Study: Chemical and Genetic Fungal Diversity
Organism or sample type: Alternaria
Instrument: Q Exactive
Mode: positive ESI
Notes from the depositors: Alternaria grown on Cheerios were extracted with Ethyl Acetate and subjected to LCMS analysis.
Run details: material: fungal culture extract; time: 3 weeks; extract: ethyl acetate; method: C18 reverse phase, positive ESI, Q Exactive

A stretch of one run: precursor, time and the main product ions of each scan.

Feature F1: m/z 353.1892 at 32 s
             m/e    Rel. Int. [%]
         123.080                4
         139.072               73
         151.072              100
         153.088                6
         163.072               12
         165.088                4
         171.099               14
         183.099               33
         195.099                7
         289.138                4

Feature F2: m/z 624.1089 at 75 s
             m/e    Rel. Int. [%]
          56.965               10
         208.028               39
         226.038              100
         244.048                7
         252.017                6
         270.028                4
         299.069                4
         304.116                9
         341.081               15
         359.090                7

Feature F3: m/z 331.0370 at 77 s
             m/e    Rel. Int. [%]
         121.065               17
         149.059               17
         181.989               17
         205.007               20
         205.990               21
         223.004               37
         224.000               38
         246.020               18
         266.981               15
         267.990              100

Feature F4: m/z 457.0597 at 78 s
             m/e    Rel. Int. [%]
          62.982               31
         154.023               30
         196.034              100
         218.016               63
         218.042               26
         236.026               95
         239.029               40
         240.023               83
         261.010               26
         262.006               80

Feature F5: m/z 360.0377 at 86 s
             m/e    Rel. Int. [%]
         116.107                6
         123.117                3
         211.054                3
         216.122                4
         229.065                3
         257.089                7
         264.058                5
         306.068                6
         324.079                3
         360.037              100

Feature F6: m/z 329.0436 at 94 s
             m/e    Rel. Int. [%]
         203.001               19
         221.012               67
         226.982               19
         239.022               53
         257.033                9
         265.002               27
         283.012              100
         284.016                6
         288.982                8
         301.022               22

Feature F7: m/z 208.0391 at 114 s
             m/e    Rel. Int. [%]
          84.960               66
         102.970               18
         107.010                8
         120.981               10
         124.073               15
         125.986               10
         143.997               37
         149.023              100
         151.039                8
         191.070                8

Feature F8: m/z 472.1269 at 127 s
             m/e    Rel. Int. [%]
         207.032               92
         225.043              100
         250.075               31
         253.038               44
         268.085               23
         271.048               64
         385.095               26
         413.090               25
         431.101               56
         472.126               14

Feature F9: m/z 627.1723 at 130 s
             m/e    Rel. Int. [%]
         207.032               52
         225.043               55
         253.038               35
         271.048               51
         367.084               13
         385.095               31
         413.090               32
         431.100              100
         432.103               11
         449.110                9

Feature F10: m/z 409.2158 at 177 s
             m/e    Rel. Int. [%]
          86.096                5
         151.072               28
         153.088               16
         165.088               63
         166.092                2
         183.099               20
         195.099              100
         196.102                4
         227.125               22
         277.070                2

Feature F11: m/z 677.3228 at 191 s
             m/e    Rel. Int. [%]
         207.135                4
         304.151                4
         307.114               10
         322.162                3
         393.199              100
         394.202               10

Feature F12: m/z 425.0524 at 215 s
             m/e    Rel. Int. [%]
         103.061               14
         247.041               16
         272.067               12
         273.075               22
         275.037              100
         277.016               72
         285.075               15
         303.086               34
         319.026               16
         408.106               15

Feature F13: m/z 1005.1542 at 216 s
             m/e    Rel. Int. [%]
         291.053              100
         309.064               61
         327.074               33
         335.043               35
         353.053               27
         507.131               24
         525.142               30
         595.110               32
         639.100               30
         683.088               38

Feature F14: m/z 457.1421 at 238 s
             m/e    Rel. Int. [%]
         167.063               50
         180.102                5
         272.081                4
         278.049               34
         279.051                4
         362.070                4
         400.071                3
         439.134               10
         442.084                4
         457.143              100

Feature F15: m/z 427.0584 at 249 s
             m/e    Rel. Int. [%]
         317.010               29
         335.020               10
         345.005              100
         346.008               12
         358.984               12
         363.015               84
         364.018               10
         368.020               63
         386.031               25
         409.048               10

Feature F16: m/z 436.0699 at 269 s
             m/e    Rel. Int. [%]
         314.032               22
         316.044               61
         332.040               23
         360.036               49
         371.052               21
         378.047               61
         389.063               21
         403.208               44
         417.058              100
         418.059               31

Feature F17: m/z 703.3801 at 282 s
             m/e    Rel. Int. [%]
         163.036                7
         177.052               12
         203.104               12
         229.156               18
         343.151                8
         357.166              100
         358.169               12
         369.202               90
         370.206               13
         383.181                6

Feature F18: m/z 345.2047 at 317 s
             m/e    Rel. Int. [%]
          95.049               35
         109.065               36
         109.101               37
         123.044              100
         124.047               33
         145.101               60
         159.116               32
         187.148               75
         201.163               46
         327.194               59

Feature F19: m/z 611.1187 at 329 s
             m/e    Rel. Int. [%]
         243.064                7
         272.067               17
         273.075              100
         274.078                8
         275.037               96
         276.040                9
         303.031               56
         304.037               11
         305.044                7
         575.099               10

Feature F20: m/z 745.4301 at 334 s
             m/e    Rel. Int. [%]
         177.052               18
         217.119                3
         243.135               15
         371.181                7
         383.218                3
         397.197              100
         398.201               16

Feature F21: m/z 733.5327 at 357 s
             m/e    Rel. Int. [%]
          60.045               53
          95.085                2
         184.073                3
         270.279                2
         282.278               15
         283.282                3
         300.289               17
         301.292                3
         318.299              100
         319.303               18

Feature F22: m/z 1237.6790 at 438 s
             m/e    Rel. Int. [%]
         394.167               52
         412.178              100
         413.181               27
         435.194               39
         749.379               44
         750.382               27
         793.406               60
         794.409               39
         837.431               21
         838.434               15

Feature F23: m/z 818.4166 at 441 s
             m/e    Rel. Int. [%]
         201.163                3
         362.104                8
         363.111                4
         419.175              100
         420.179               12
         577.284                9
         621.309               16
         622.312                4

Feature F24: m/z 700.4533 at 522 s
             m/e    Rel. Int. [%]
          81.070                5
         192.026               28
         306.279               18
         307.282                7
         308.294                7
         319.224               79
         320.227                7
         404.218              100
         405.222               15
         700.449               49

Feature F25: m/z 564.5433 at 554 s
             m/e    Rel. Int. [%]
          62.060                2
          72.081                3
          98.060                4
         182.154               73
         183.157                4
         282.279                2
         308.294                6
         311.293                2
         366.372                7
         564.544              100

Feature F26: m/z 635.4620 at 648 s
             m/e    Rel. Int. [%]
         163.036               10
         495.416               42
         496.419                6
         635.462              100

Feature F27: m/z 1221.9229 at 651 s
             m/e    Rel. Int. [%]
         163.036                4
         469.401               12
         495.416               26
         496.419                7
         609.446               41
         610.449                7
         635.462              100
         636.465               28

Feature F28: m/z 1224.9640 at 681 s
             m/e    Rel. Int. [%]
         306.278              100
         307.283                8
         324.289               35
         383.139               14
         439.202               32
         495.264               53
         496.268                8
         551.327               24
         607.389               24
         663.451               18

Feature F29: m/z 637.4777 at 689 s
             m/e    Rel. Int. [%]
         163.036                9
         497.432               36
         498.435                6
         637.478              100

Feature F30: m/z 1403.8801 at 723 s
             m/e    Rel. Int. [%]
         347.094                6
         509.146                6
         519.291                4
         521.307                4
         567.187                6
         843.394               10
         845.409               20
        1123.635               18
        1124.637                4
        1403.880              100

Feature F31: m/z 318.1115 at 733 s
             m/e    Rel. Int. [%]
         244.860               11
         254.069               12
         254.843                9
         272.080              100
         272.854               26
         273.084                6
         290.091               29
         295.096               35
         295.869               10
         318.112                9
